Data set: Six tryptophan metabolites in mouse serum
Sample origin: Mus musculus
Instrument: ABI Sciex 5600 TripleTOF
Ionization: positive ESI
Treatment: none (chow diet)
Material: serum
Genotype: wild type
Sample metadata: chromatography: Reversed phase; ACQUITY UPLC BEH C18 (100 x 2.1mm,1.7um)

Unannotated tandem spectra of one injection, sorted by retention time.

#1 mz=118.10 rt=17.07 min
(56.0474) 3
(57.9346) 6
(58.0642) 100
(59.0722) 20
(59.9288) 29
(61.9270) 12
(71.9277) 3
(76.9315) 24

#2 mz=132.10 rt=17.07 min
(55.9338) 2
(61.9278) 9
(62.9283) 100
(63.9260) 6
(72.9368) 5
(87.9493) 3
(89.9341) 3
(90.9032) 35
(103.9542) 36

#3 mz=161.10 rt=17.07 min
(77.0367) 8
(79.0531) 8
(91.0560) 9
(115.0481) 20
(133.0636) 44
(145.0790) 23
(146.0822) 100

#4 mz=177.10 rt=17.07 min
(57.9353) 26
(59.9293) 26
(65.0365) 21
(77.0425) 8
(91.0573) 13
(93.0706) 2
(94.8986) 76
(98.9611) 13
(100.9583) 16
(115.0531) 9
(121.0309) 2
(126.9681) 5
(135.9278) 100
(149.0222) 49

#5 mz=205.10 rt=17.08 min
(65.0343) 32
(91.0539) 28
(105.0705) 60
(115.0572) 74
(117.0632) 42
(123.0813) 60
(128.0722) 100
(145.1044) 35
(149.0248) 36
(149.0903) 36

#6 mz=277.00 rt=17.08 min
(84.9589) 13
(183.0364) 20
(217.8565) 75
(235.1696) 22
(235.8498) 100
(256.0251) 46
(259.1264) 23
(259.1469) 23

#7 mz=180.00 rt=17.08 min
(51.9397) 35
(73.0290) 41
(108.0828) 100

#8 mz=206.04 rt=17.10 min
(57.9329) 47
(145.1005) 100

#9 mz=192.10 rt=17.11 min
(72.9343) 22
(77.0379) 92
(91.0532) 100
(98.9613) 52
(106.0625) 27
(132.9122) 30
(134.1028) 91
(143.8611) 94

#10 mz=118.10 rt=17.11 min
(55.9380) 3
(58.0652) 100
(58.9434) 4
(59.0723) 22
(59.9297) 35
(61.9277) 15
(71.9247) 2
(72.9370) 9
(76.9321) 32
(89.9374) 2

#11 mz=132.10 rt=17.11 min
(61.9278) 10
(62.9288) 100
(90.9043) 13
(90.9415) 4
(102.9550) 4
(103.9551) 16

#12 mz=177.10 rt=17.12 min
(57.9336) 26
(59.9300) 28
(65.0375) 16
(67.0557) 13
(91.0519) 26
(94.8994) 100
(98.9627) 18
(100.9596) 23
(121.0289) 14
(121.0978) 14
(129.0697) 14
(135.9245) 75
(149.0239) 80
(159.0815) 12

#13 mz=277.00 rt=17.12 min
(57.9345) 93
(79.0486) 27
(119.0508) 100
(120.0808) 33
(259.1057) 98

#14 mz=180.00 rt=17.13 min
(60.9289) 100
(108.0832) 53
(162.0991) 33

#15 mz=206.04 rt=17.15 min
(91.0531) 23
(115.0494) 63
(144.0879) 14
(146.1024) 100
(165.0660) 61
(170.1089) 54

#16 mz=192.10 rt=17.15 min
(91.0508) 37
(92.0529) 44
(105.0641) 71
(105.0740) 32
(117.0685) 100
(150.9754) 76
(159.0777) 58
(176.0946) 41

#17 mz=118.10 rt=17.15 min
(58.0644) 100
(58.9401) 2
(59.0725) 32
(59.9290) 24
(61.9261) 12
(61.9343) 3
(71.9318) 2
(72.9367) 8
(76.9316) 27
(98.9577) 4
(116.0592) 4

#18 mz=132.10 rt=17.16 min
(55.9314) 6
(62.9286) 100
(72.9352) 3
(86.0987) 6
(90.9042) 11
(92.0563) 4
(103.9518) 27
(118.9449) 3
(121.9689) 3

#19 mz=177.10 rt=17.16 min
(57.9349) 33
(59.9285) 13
(65.0373) 21
(77.0396) 22
(79.0511) 20
(91.0519) 42
(94.8990) 100
(100.9568) 22
(115.0555) 16
(116.0600) 11
(117.0691) 22
(135.1183) 13
(135.9242) 75
(149.0231) 34

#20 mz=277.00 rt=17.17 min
(79.0524) 91
(115.0562) 55
(121.0260) 19
(133.1001) 40
(135.9257) 100
(183.0303) 93
(259.1202) 28

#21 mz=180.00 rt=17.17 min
(66.9517) 16
(73.0247) 16
(77.0361) 100
(120.0884) 62

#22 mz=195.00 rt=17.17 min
(65.0397) 15
(77.0389) 65
(79.0530) 17
(91.0526) 17
(93.0308) 9
(95.0481) 100
(121.0278) 79
(123.0786) 9
(135.0811) 10
(135.1156) 22
(137.0602) 10
(149.0550) 33
(165.0663) 20
(167.0693) 87

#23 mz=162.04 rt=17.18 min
(65.0395) 3
(70.0661) 11
(72.0443) 3
(73.0292) 100
(92.0546) 20
(106.0779) 11
(116.0700) 69
(120.0886) 7
(131.0741) 20
(132.0788) 3
(134.1037) 22
(144.0636) 13
(144.0754) 5
(146.0964) 33

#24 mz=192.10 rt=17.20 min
(91.0582) 100
(117.0706) 38
(119.9494) 57
(128.9576) 40
(132.0925) 40

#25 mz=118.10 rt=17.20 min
(58.0652) 100
(59.0724) 17
(59.9297) 22
(61.9278) 8
(72.9380) 4
(76.9320) 24

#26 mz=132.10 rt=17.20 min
(55.9319) 5
(55.9393) 3
(61.9281) 2
(62.9286) 100
(63.9262) 3
(86.0961) 5
(90.9033) 33
(90.9353) 5
(91.0574) 2
(103.9533) 21
(103.9617) 3

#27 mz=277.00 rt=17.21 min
(59.9295) 27
(91.0515) 100
(107.0892) 36
(144.0932) 63
(157.1044) 22
(159.1198) 44
(161.0925) 67
(175.1557) 46
(187.0734) 24
(199.0246) 99
(217.1682) 26
(235.0079) 27
(235.1670) 27
(235.1778) 54

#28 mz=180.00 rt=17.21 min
(80.0566) 57
(108.0826) 100
(120.0925) 70

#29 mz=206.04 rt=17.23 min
(91.0514) 28
(92.0586) 28
(107.0680) 10
(112.9855) 10
(120.9688) 11
(128.0583) 44
(144.0873) 23
(146.1027) 100
(160.1256) 25

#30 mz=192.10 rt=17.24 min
(51.9384) 8
(106.0706) 24
(119.0899) 100
(133.0694) 26
(192.0977) 24
